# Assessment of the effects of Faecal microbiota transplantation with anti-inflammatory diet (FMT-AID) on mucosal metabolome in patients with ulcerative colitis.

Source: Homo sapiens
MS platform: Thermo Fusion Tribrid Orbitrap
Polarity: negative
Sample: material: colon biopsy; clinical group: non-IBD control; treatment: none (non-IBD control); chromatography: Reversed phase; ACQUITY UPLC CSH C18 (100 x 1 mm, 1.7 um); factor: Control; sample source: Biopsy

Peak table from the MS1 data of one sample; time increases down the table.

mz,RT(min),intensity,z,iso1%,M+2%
478.3142,11.38,4.9e4,1,36,-
361.2153,11.38,3.5e4,-,-,-
322.0942,11.38,2.7e4,-,-,-
479.2656,11.38,2.0e4,-,-,-
413.2466,11.38,1.6e4,-,-,-
309.2801,11.38,1.2e4,-,-,-
367.2857,11.38,9.2e3,-,-,-
616.3623,11.41,3.9e4,-,-,-
399.2754,11.41,3.0e4,-,-,-
344.2808,11.41,2.1e4,-,-,-
423.2759,11.41,1.9e4,-,-,-
434.3044,11.41,1.8e4,-,-,-
455.2655,11.41,1.8e4,-,-,-
489.3585,11.41,1.5e4,-,-,-
100.9221,11.41,7.4e3,-,-,-
436.2657,11.44,6.2e4,-,-,-
389.2466,11.44,3.2e4,-,-,-
265.1569,11.44,2.4e4,-,-,-
779.5637,11.44,1.7e4,-,-,-
327.2906,11.47,4.8e4,-,-,-
436.2978,11.47,3.8e4,-,-,-
436.1792,11.47,3.2e4,-,-,-
436.3064,11.47,2.8e4,-,-,-
436.3113,11.47,2.1e4,-,-,-
325.2751,11.47,1.5e4,-,-,-
622.3341,11.47,1.4e4,-,-,-
109.0718,11.47,1.2e4,-,-,-
321.2435,11.47,1.1e4,-,-,-
379.2165,11.47,1.0e4,-,-,-
225.0170,11.47,8.7e3,-,-,-
493.2934,11.47,6.6e3,-,-,-
325.2385,11.47,6.5e3,-,-,-
419.3016,11.50,8.3e4,1,21,-
536.2087,11.50,7.3e4,1,28,-
873.5751,11.50,4.6e4,1,52,-
109.0705,11.50,2.1e4,-,-,-
400.3433,11.50,1.7e4,-,-,-
325.2174,11.50,1.7e4,-,-,-
401.1426,11.50,1.6e4,-,-,-
572.2585,11.50,1.5e4,-,-,-
311.1793,11.50,1.3e4,-,-,-
297.1628,11.50,1.2e4,-,-,-
486.2991,11.53,6.0e4,1,30,-
436.2601,11.53,3.7e4,-,-,-
566.2415,11.53,3.1e4,-,-,-
973.7967,11.53,2.6e4,1,75,-
436.1872,11.53,1.6e4,-,-,-
431.1753,11.53,1.2e4,-,-,-
325.1956,11.53,1.1e4,-,-,-
227.2017,11.53,1.0e4,-,-,-
778.5605,11.56,3.3e4,-,-,-
534.2815,11.56,1.6e4,-,-,-
806.5832,11.56,1.3e4,-,-,-
464.1504,11.56,1.0e4,-,-,-
91.0060,11.56,8.9e3,-,-,-
147.0298,11.56,8.5e3,-,-,-
277.2174,11.59,4.7e4,-,-,-
112.0515,11.59,2.2e4,-,-,-
716.5242,11.59,1.6e4,-,-,-
425.1485,11.59,1.1e4,-,-,-
377.1427,11.59,1.0e4,-,-,-
389.2100,11.59,9.7e3,-,-,-
596.3938,11.59,9.4e3,-,-,-
608.4302,11.59,9.3e3,-,-,-
537.4163,11.59,7.8e3,-,-,-
209.0948,11.62,8.6e4,-,-,-
409.2362,11.62,3.0e4,-,-,-
478.3301,11.62,2.2e4,-,-,-
312.9729,11.62,1.5e4,-,-,-
392.2083,11.62,1.4e4,-,-,-
489.2531,11.62,1.1e4,-,-,-
857.6765,11.62,1.0e4,-,-,-
550.3517,11.65,4.7e4,1,32,-
437.2677,11.65,4.4e4,1,29,-
568.4950,11.65,4.3e4,1,35,-
788.5456,11.65,3.3e4,1,50,-
443.2477,11.65,2.9e4,-,-,-
299.0312,11.65,2.8e4,-,-,-
506.2874,11.65,2.4e4,-,-,-
827.5647,11.65,2.3e4,-,-,-
626.5372,11.65,1.4e4,-,-,-
690.6049,11.65,1.4e4,-,-,-
467.2779,11.65,1.1e4,-,-,-
295.1375,11.65,1.0e4,-,-,-
300.1524,11.65,9.2e3,-,-,-
354.2192,11.65,7.7e3,-,-,-
159.1026,11.65,7.4e3,-,-,-
830.5927,11.68,8.2e4,1,48,17
802.5613,11.68,7.8e4,1,47,-
668.4568,11.68,6.7e4,1,46,-
854.5927,11.68,3.9e4,1,52,-
508.3410,11.68,3.7e4,1,30,-
370.2965,11.68,2.6e4,-,-,-
520.3777,11.68,2.1e4,-,-,-
467.3144,11.68,1.9e4,-,-,-
749.5831,11.68,1.7e4,-,-,-
600.5042,11.68,1.6e4,-,-,-
397.2267,11.68,1.5e4,-,-,-
187.9418,11.68,1.5e4,-,-,-
776.5434,11.68,1.4e4,-,-,-
